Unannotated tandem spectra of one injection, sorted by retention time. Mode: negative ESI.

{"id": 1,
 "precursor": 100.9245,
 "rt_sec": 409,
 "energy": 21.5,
 "peaks": {"99.9244": 25,"100.8983": 1,"100.9245": 18,"100.9321": 100}}

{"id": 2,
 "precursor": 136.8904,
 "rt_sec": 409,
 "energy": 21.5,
 "peaks": {"53.9935": 1,"58.9376": 1,"70.0593": 2,"70.0636": 8,"93.0331": 15,"94.0285": 1,"99.9244": 1,"136.8906": 100}}

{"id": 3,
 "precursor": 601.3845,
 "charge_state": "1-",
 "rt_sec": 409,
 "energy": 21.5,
 "peaks": {"163.0326": 100}}

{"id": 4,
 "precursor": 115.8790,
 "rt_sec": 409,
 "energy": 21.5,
 "peaks": {"99.9244": 100,"115.8788": 7}}

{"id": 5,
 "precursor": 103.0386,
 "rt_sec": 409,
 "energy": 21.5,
 "peaks": {"57.0331": 37,"59.0486": 5,"69.0973": 100,"99.9244": 13,"100.9245": 14,"103.0387": 22}}

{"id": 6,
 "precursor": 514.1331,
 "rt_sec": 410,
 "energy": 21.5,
 "peaks": {"99.9243": 100,"115.9197": 11,"116.9274": 11,"163.0319": 20,"199.8503": 75,"200.8580": 94,"355.1589": 56}}

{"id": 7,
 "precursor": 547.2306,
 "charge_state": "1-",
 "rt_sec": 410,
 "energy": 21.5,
 "peaks": {"100.9322": 18,"115.9194": 48,"158.9745": 100}}

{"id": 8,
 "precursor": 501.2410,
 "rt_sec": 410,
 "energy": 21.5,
 "peaks": {"68.9942": 10,"112.9842": 100,"163.0324": 5,"483.3482": 4}}

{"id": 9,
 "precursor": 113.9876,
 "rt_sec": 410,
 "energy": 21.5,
 "peaks": {"68.9942": 100,"69.9976": 91,"97.9298": 32,"113.9876": 19}}

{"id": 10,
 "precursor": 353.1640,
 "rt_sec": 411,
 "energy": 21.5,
 "peaks": {"92.0251": 1,"113.9245": 1,"114.9328": 8,"177.0916": 2,"281.2475": 2,"297.3235": 1,"309.1761": 2,"341.1602": 2,"351.6564": 1,"353.1635": 100}}

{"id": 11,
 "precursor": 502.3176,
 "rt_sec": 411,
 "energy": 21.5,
 "peaks": {"68.9941": 5,"71.0350": 5,"112.9842": 47,"113.9876": 6,"484.3534": 2,"502.3163": 100}}

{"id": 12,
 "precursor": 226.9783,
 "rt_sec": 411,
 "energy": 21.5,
 "peaks": {"68.9942": 5,"69.0983": 4,"112.9843": 100,"158.9751": 4,"209.1176": 5}}

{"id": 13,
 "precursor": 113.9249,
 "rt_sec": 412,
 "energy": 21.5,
 "peaks": {"68.9390": 10,"68.9432": 13,"68.9942": 31,"69.9976": 29,"97.9299": 12,"113.9249": 100}}

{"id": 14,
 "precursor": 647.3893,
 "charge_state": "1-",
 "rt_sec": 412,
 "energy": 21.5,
 "peaks": {"158.9743": 5,"163.0326": 100,"601.3832": 11}}

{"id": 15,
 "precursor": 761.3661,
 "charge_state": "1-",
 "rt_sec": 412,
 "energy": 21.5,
 "peaks": {"100.9321": 15,"115.9193": 47,"158.9744": 100}}

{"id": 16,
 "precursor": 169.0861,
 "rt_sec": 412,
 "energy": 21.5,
 "peaks": {"71.0488": 9,"97.0646": 10,"125.0593": 9,"125.0959": 100,"169.0859": 42}}

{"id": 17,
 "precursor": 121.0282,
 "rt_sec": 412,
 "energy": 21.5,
 "peaks": {"60.9022": 2,"77.8839": 2,"94.0283": 8,"121.0281": 100}}

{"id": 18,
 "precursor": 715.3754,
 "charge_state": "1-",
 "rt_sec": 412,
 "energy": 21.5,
 "peaks": {"68.9942": 14,"112.9842": 100}}

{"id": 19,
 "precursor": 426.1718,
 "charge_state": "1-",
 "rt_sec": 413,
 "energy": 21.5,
 "peaks": {"99.9243": 56,"100.9322": 15,"115.9194": 39,"144.9223": 48,"381.1738": 100}}

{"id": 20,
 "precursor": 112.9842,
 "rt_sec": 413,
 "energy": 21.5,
 "peaks": {"68.9942": 100,"112.9842": 10}}

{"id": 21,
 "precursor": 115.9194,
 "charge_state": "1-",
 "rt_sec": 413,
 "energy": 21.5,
 "peaks": {"70.5840": 1,"99.9243": 11,"115.9194": 100}}

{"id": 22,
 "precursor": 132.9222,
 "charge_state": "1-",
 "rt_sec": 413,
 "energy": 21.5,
 "peaks": {"100.9322": 10,"115.9194": 100,"132.9222": 18}}

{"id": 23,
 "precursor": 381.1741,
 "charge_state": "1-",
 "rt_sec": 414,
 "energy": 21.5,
 "peaks": {"99.9247": 1,"115.9193": 1,"116.9272": 7,"163.0320": 2,"337.1847": 1,"339.0751": 3,"369.1707": 1,"381.1740": 100}}

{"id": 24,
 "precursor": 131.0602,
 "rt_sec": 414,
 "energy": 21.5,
 "peaks": {"85.0646": 6,"87.0436": 15,"98.9378": 4,"99.9244": 17,"113.9249": 51,"131.0604": 100}}

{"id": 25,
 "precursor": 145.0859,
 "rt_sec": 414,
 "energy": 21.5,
 "peaks": {"83.0486": 4,"99.9245": 6,"100.9322": 66,"101.9322": 8,"115.9194": 100,"116.9195": 8,"116.9273": 4}}

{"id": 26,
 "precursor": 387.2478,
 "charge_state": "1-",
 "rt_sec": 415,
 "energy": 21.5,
 "peaks": {"147.0553": 5,"162.0242": 4,"163.0325": 33,"359.2529": 21,"387.2478": 100}}

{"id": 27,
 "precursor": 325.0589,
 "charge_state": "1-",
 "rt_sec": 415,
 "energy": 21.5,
 "peaks": {"162.0247": 29,"163.0323": 13,"279.2328": 2,"325.0589": 100}}

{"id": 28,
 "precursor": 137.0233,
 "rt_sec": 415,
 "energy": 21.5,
 "peaks": {"93.0331": 100,"94.0285": 6,"97.1051": 6,"137.0232": 91}}

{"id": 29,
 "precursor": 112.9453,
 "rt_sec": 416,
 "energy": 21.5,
 "peaks": {"68.9943": 100}}

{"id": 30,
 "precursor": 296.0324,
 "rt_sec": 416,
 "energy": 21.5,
 "peaks": {"64.9017": 2,"100.9394": 2,"102.0025": 2,"135.9421": 2,"195.1388": 3,"206.1594": 2,"211.0938": 2,"277.2172": 4,"296.0323": 100}}

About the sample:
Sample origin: Solanum lycopersicum
MS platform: Thermo Q Exactive Plus Orbitrap
Treatment: control (no waterlogging)
Strain: Moneymaker
Material: roots
Extract: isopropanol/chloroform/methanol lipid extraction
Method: C30 reversed phase, negative mode
Run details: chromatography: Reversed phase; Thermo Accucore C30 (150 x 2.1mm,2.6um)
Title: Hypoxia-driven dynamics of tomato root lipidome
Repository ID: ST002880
